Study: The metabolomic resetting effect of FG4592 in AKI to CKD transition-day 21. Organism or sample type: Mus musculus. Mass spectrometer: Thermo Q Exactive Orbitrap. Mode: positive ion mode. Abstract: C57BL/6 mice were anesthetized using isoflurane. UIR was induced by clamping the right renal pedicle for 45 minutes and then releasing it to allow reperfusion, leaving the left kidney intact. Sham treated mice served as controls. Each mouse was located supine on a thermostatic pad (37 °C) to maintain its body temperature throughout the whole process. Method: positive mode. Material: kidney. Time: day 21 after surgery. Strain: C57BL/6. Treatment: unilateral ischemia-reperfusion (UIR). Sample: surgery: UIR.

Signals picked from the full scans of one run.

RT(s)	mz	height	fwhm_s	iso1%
124	334.2	1.1e6	8	-
124	180.1	1.0e6	5	16
124	170.1	1.0e6	7	-
124	303.2	9.5e5	4	-
124	143.1	8.9e5	5	-
124	226.1	7.8e5	8	21
124	276.1	7.3e5	4	-
124	256.1	6.7e5	10	-
124	242.1	6.0e5	4	-
124	245.1	5.8e5	12	-
124	225.0	3.0e5	8	-
124	779.5	2.3e5	6	-
124	361.2	2.1e5	5	-
125	229.1	3.0e6	8	23
125	286.1	2.9e6	4	-
125	232.2	2.4e6	4	-
125	131.1	2.1e6	5	-
125	217.1	1.3e6	9	-
125	213.1	1.3e6	5	-
125	344.1	1.1e6	5	-
125	241.2	9.0e5	10	-
125	197.1	8.9e5	8	-
125	142.1	8.4e5	8	-
125	261.1	8.2e5	4	-
125	83.1	6.2e5	34	-
125	166.1	5.9e5	6	-
125	237.2	5.8e5	8	-
125	175.1	4.0e5	7	-
125	219.2	3.8e5	8	-
127	194.1	1.4e6	5	14
127	172.1	1.0e6	13	-
127	98.5	8.9e5	4	-
127	111.0	4.2e5	9	-
127	95.1	3.0e5	11	-
127	163.1	2.0e5	17	-
128	166.1	3.6e6	7	-
128	144.1	2.5e6	11	10
128	118.1	5.9e5	6	-
128	107.1	5.3e5	16	-
128	169.0	4.9e5	8	-
128	267.1	4.4e5	6	-
128	398.1	4.3e5	6	-
128	91.1	4.1e5	8	-
128	325.2	3.8e5	7	-
128	88.0	3.8e5	56	-
128	164.1	3.1e5	4	-
128	211.1	2.7e5	24	-
130	194.1	1.7e6	8	12
130	116.1	1.7e6	19	-
130	128.1	1.5e6	8	-
130	114.1	1.1e6	54	-
130	126.1	9.1e5	6	-
130	83.1	8.6e5	13	-
130	119.1	6.7e5	23	-
130	131.0	4.0e5	12	-
130	112.1	3.5e5	73	-
130	168.1	3.3e5	9	-
130	156.1	2.8e5	13	-
130	620.3	2.2e5	6	-
131	183.1	2.1e6	6	-
131	89.1	7.6e5	7	-
133	230.1	3.3e6	7	-
133	127.0	2.9e6	4	-
133	128.1	1.5e6	22	-
133	194.1	1.4e6	7	14
133	199.2	1.4e6	32	-
133	99.0	1.3e6	29	-
133	111.1	1.1e6	30	-
133	114.1	7.7e5	35	-
133	269.1	7.4e5	9	-
133	110.0	6.8e5	24	-
133	234.9	5.5e5	28	-
133	198.2	4.5e5	12	-
133	163.0	3.2e5	9	-
133	187.1	3.1e5	27	-
133	174.1	2.6e5	9	-
133	166.1	2.1e5	9	-
133	145.1	2.0e5	10	-
133	115.1	2.0e5	6	-
133	546.3	2.0e5	9	-
133	211.1	2.0e5	9	-
134	155.0	1.1e6	63	-
134	129.1	8.3e5	7	-
134	232.1	7.2e5	9	-
134	169.1	3.6e5	37	-
134	125.1	3.5e5	27	-
134	234.1	2.9e5	10	-
134	268.1	2.6e5	9	-
136	127.0	2.6e6	7	-
136	87.0	5.2e5	16	-
136	131.0	5.0e5	180	-
136	155.1	4.0e5	24	-
136	139.1	3.3e5	15	-
136	147.1	2.4e5	7	-
137	156.0	8.1e5	18	9
137	140.1	3.4e5	13	-
137	140.0	3.3e5	18	-
137	162.1	2.1e5	9	-
138	144.1	2.3e6	24	8
138	224.1	1.1e6	12	-
138	129.1	7.3e5	10	-
138	230.1	5.4e5	7	-
138	196.1	3.2e5	9	-
138	174.1	2.3e5	18	-
138	200.2	1.8e5	32	-
140	126.1	7.2e5	7	-
140	237.2	4.3e5	13	-
140	221.1	3.8e5	28	-
140	455.1	3.4e5	15	-
141	205.1	2.3e6	7	-
141	205.1	1.2e6	7	-
141	182.1	7.2e5	9	14
141	152.1	3.2e5	13	-
141	184.1	2.7e5	21	-
141	115.1	2.0e5	12	-
143	174.1	1.4e6	7	11
143	126.1	9.1e5	38	-
143	229.2	5.6e5	7	-
143	153.1	4.1e5	16	-
143	135.1	2.7e5	15	-
143	162.1	2.3e5	10	-
143	211.1	2.2e5	25	-
144	127.0	2.7e6	10	-
144	204.1	1.1e6	7	-
144	140.1	3.8e5	7	-
144	131.1	3.4e5	13	-
144	139.1	2.9e5	29	-
144	125.1	2.7e5	31	-
144	156.1	2.6e5	16	-
144	117.1	2.0e5	25	-
146	324.2	3.6e6	25	22
146	205.1	2.7e6	10	-
146	143.0	1.2e6	87	-
146	156.0	9.8e5	15	-
146	129.0	8.3e5	229	-
146	193.0	5.9e5	37	-
146	147.0	4.9e5	184	-
146	83.1	4.9e5	90	-
146	120.1	4.6e5	10	-
146	282.9	3.1e5	9	-
146	168.1	2.8e5	103	-
146	147.1	2.4e5	16	-
146	214.1	1.9e5	15	-
147	171.1	2.0e6	12	-
147	223.1	6.7e5	301	-
147	115.0	6.7e5	35	-
147	195.1	5.5e5	10	-
147	100.0	5.0e5	46	-
147	179.1	2.3e5	23	-
147	213.1	1.9e5	10	-
149	133.0	2.8e6	7	4
149	153.0	8.2e5	9	-
149	104.1	5.2e5	7	-
149	137.1	4.1e5	19	-
149	192.1	3.6e5	6	-
149	608.1	2.9e5	24	-
149	148.0	2.7e5	7	-
149	276.1	2.2e5	15	-
150	194.1	3.7e6	10	12
150	86.1	2.1e6	4	-
150	224.1	1.2e6	30	-
150	229.2	8.6e5	9	11
150	200.1	7.5e5	9	-
150	129.1	7.3e5	13	-
150	294.2	7.3e5	12	15
150	107.1	4.8e5	15	-
150	203.1	4.5e5	7	-
150	99.0	3.8e5	18	-
150	153.1	3.4e5	12	-
150	221.2	2.9e5	22	-
150	163.1	2.0e5	18	-
150	141.1	1.8e5	16	-
152	138.1	6.2e5	16	-
152	119.1	5.4e5	15	-
152	262.1	4.2e5	6	-
152	222.1	3.9e5	60	-
152	204.1	3.9e5	10	-
152	236.1	3.5e5	9	-
152	100.1	2.7e5	7	-
152	205.1	2.4e5	10	-
152	184.1	2.2e5	9	-
152	162.1	2.1e5	21	-
152	185.1	2.0e5	16	-
153	169.0	3.7e6	8	-
153	133.1	3.4e6	8	7
153	145.0	2.7e6	27	12
153	200.1	5.3e5	8	-
153	127.1	1.8e5	28	-
155	127.0	2.7e6	21	15
155	171.1	1.9e6	6	-
155	219.1	7.2e5	6	-
155	153.1	3.7e5	6	-
155	140.1	3.7e5	13	-
155	140.0	3.5e5	15	-
155	155.1	2.8e5	6	-
155	249.1	2.5e5	33	-
155	148.1	2.3e5	56	-
156	205.1	2.8e6	9	-
156	410.3	1.2e6	10	22
156	156.1	6.0e5	18	-
156	237.2	5.1e5	27	-
156	182.1	3.3e5	13	-
156	231.1	2.7e5	19	-
158	171.1	1.9e6	7	-
158	113.0	1.8e6	6	-
158	130.1	8.4e5	16	-
158	111.1	7.9e5	6	-
158	205.1	6.0e5	10	-
158	184.1	3.0e5	10	-
158	115.1	2.9e5	23	-
158	213.1	2.5e5	10	-
158	140.0	2.4e5	10	-
158	202.1	2.3e5	15	-
158	249.1	2.3e5	6	-
159	152.1	1.2e6	6	-
159	127.1	9.1e5	9	-
159	268.1	4.2e5	10	-
159	231.2	2.4e5	10	-
161	199.2	1.3e6	21	-
161	215.1	6.4e5	7	-
161	153.1	4.4e5	9	-
161	140.1	4.3e5	7	-
161	121.1	3.4e5	24	-
161	239.1	3.1e5	7	-
161	163.0	3.1e5	44	-
161	141.1	2.8e5	7	-
162	145.0	2.8e6	27	-
162	205.1	2.8e6	24	14
162	144.1	1.0e6	10	-
162	153.0	7.7e5	12	-
162	151.1	6.0e5	7	-
162	115.0	5.9e5	44	-
162	193.1	5.5e5	6	-
162	158.1	5.1e5	28	-
162	190.1	3.8e5	9	-
162	128.1	3.8e5	7	-
162	202.2	2.5e5	21	-
162	129.0	2.4e5	15	-
162	117.1	2.2e5	6	-
162	179.1	2.1e5	18	-
164	107.1	4.7e5	18	-
164	210.1	3.5e5	9	-
164	128.1	3.0e5	6	-
164	159.0	2.5e5	6	-
164	88.1	2.2e5	13	-
164	211.1	2.2e5	15	-
164	215.0	1.9e5	10	-
165	228.1	1.1e6	6	-
165	138.0	9.1e5	9	-
165	273.1	5.0e5	6	-
165	204.1	4.4e5	21	-
165	252.1	2.2e5	9	-
166	144.1	1.5e6	12	11
166	128.1	1.4e6	28	-
166	160.0	6.8e5	12	-
166	156.0	6.7e5	6	-
166	187.1	3.1e5	8	-
166	159.0	2.1e5	9	-
166	182.1	2.0e5	12	-
168	228.1	2.8e6	8	11
168	284.1	2.8e6	19	11
168	127.0	2.6e6	12	12
168	152.1	2.1e6	6	20
168	239.1	1.8e6	7	14
168	113.0	1.7e6	6	-
168	114.1	7.5e5	70	-
168	160.1	3.9e5	5	-
168	152.1	3.6e5	19	-
168	156.1	3.2e5	28	-
168	182.1	3.1e5	13	-
168	167.1	2.9e5	50	-
168	143.1	2.2e5	31	-
169	102.1	1.1e6	8	-
169	229.2	9.1e5	12	-
169	156.1	4.0e5	6	-
169	120.1	3.5e5	9	-
169	120.1	3.3e5	15	-
169	270.1	2.1e5	9	-
169	127.1	1.9e5	8	-
171	152.1	2.1e6	15	-
171	252.1	3.1e5	12	-
171	202.1	2.6e5	18	-
172	287.2	2.7e6	14	14
172	206.1	3.6e5	12	-
172	155.1	2.9e5	78	-
172	172.2	2.2e5	28	-
172	117.1	2.2e5	21	-
174	131.1	1.1e6	7	-
174	140.1	4.4e5	15	-
174	135.1	3.2e5	20	-
174	167.1	2.2e5	47	-
174	291.1	2.1e5	16	-
175	153.0	1.1e6	15	-
175	259.1	5.0e5	6	-
175	169.1	2.9e5	19	-
177	144.1	1.4e6	15	-
177	131.1	1.2e6	9	-
177	198.1	9.6e5	12	-
177	160.1	4.2e5	21	-
177	171.1	2.6e5	14	-
177	230.1	2.4e5	9	-
177	230.0	2.3e5	12	-
177	174.1	2.2e5	21	-
177	179.1	2.1e5	18	-
177	162.1	2.0e5	49	-
177	247.0	2.0e5	8	-
179	224.1	1.2e6	16	-
179	123.0	3.2e5	16	-
179	115.1	2.7e5	9	-
179	200.2	2.0e5	29	-
180	127.0	2.6e6	13	-
180	171.1	2.1e6	26	12
180	159.0	1.8e6	59	-
180	113.0	1.8e6	6	-
180	128.1	1.3e6	21	-
180	198.2	1.1e6	6	-
180	202.2	5.6e5	8	-
180	241.2	5.5e5	41	-
180	206.1	4.0e5	11	-
180	125.1	2.5e5	31	-
180	230.1	2.3e5	11	-
181	153.0	2.5e6	7	-
181	102.1	1.3e6	16	13
181	325.2	8.1e5	32	-
181	160.0	8.1e5	9	20
181	114.1	7.2e5	28	-
181	99.1	4.7e5	36	-
181	232.1	4.2e5	6	-
181	99.0	3.2e5	14	-
181	140.0	3.2e5	20	-
181	121.1	3.0e5	24	-
181	211.1	2.4e5	59	18
181	196.1	2.0e5	9	-
181	248.1	1.9e5	7	-
183	128.1	1.2e6	6	-
183	199.2	1.2e6	20	-
183	126.1	9.1e5	62	-
183	129.1	7.8e5	7	-
183	163.1	2.1e5	28	-
183	143.1	1.9e5	17	-
184	391.3	9.2e5	224	31
184	156.0	7.4e5	21	-
184	127.1	2.3e5	9	-
184	89.1	2.0e5	15	-
184	228.2	2.0e5	57	-
186	159.0	1.6e6	8	-
186	144.1	1.1e6	7	-
186	180.1	4.2e5	226	-
186	138.1	4.1e5	6	-
186	153.1	3.7e5	8	-
186	84.1	2.6e5	87	-
186	135.1	2.4e5	10	-
187	104.1	1.6e6	66	-
187	294.2	1.6e6	16	13
187	156.1	1.1e6	6	-
187	202.2	1.1e6	9	12
187	231.2	3.9e5	7	-
187	221.2	3.9e5	15	-
187	136.1	3.9e5	7	-
187	187.1	3.3e5	11	-
187	158.0	3.0e5	14	-
187	120.1	2.8e5	14	-
187	99.5	2.4e5	66	-
187	173.1	2.0e5	8	-
189	410.3	1.8e6	11	22
189	132.1	1.1e6	8	-
189	132.1	7.5e5	16	-
189	107.1	4.2e5	7	-
189	182.1	3.5e5	16	-
189	115.1	2.7e5	7	-
190	123.1	2.3e6	7	-
190	133.1	5.3e5	7	-
190	132.1	4.8e5	8	-
190	140.1	4.5e5	20	-
190	249.1	3.7e5	13	28
190	242.1	3.6e5	17	-
190	163.1	2.0e5	62	-
192	127.0	2.5e6	15	9
192	183.0	8.8e5	7	-
192	130.1	7.8e5	22	-
192	119.1	6.0e5	13	-
192	230.1	5.2e5	8	-
192	221.1	5.0e5	56	-
192	158.0	4.9e5	22	-
192	160.1	4.0e5	23	-
192	123.0	3.1e5	6	-
192	112.1	2.7e5	113	-
192	135.1	2.3e5	13	-
192	161.1	1.9e5	13	-
192	147.1	1.9e5	25	-
192	167.1	1.8e5	13	-
193	145.0	2.6e6	17	-
193	159.0	1.6e6	7	-
193	144.1	1.2e6	9	-
193	281.2	4.9e5	210	-
193	154.0	4.8e5	7	-
193	154.0	4.7e5	7	-
193	206.1	3.7e5	14	-
193	187.1	3.1e5	9	-
193	112.1	2.7e5	98	-
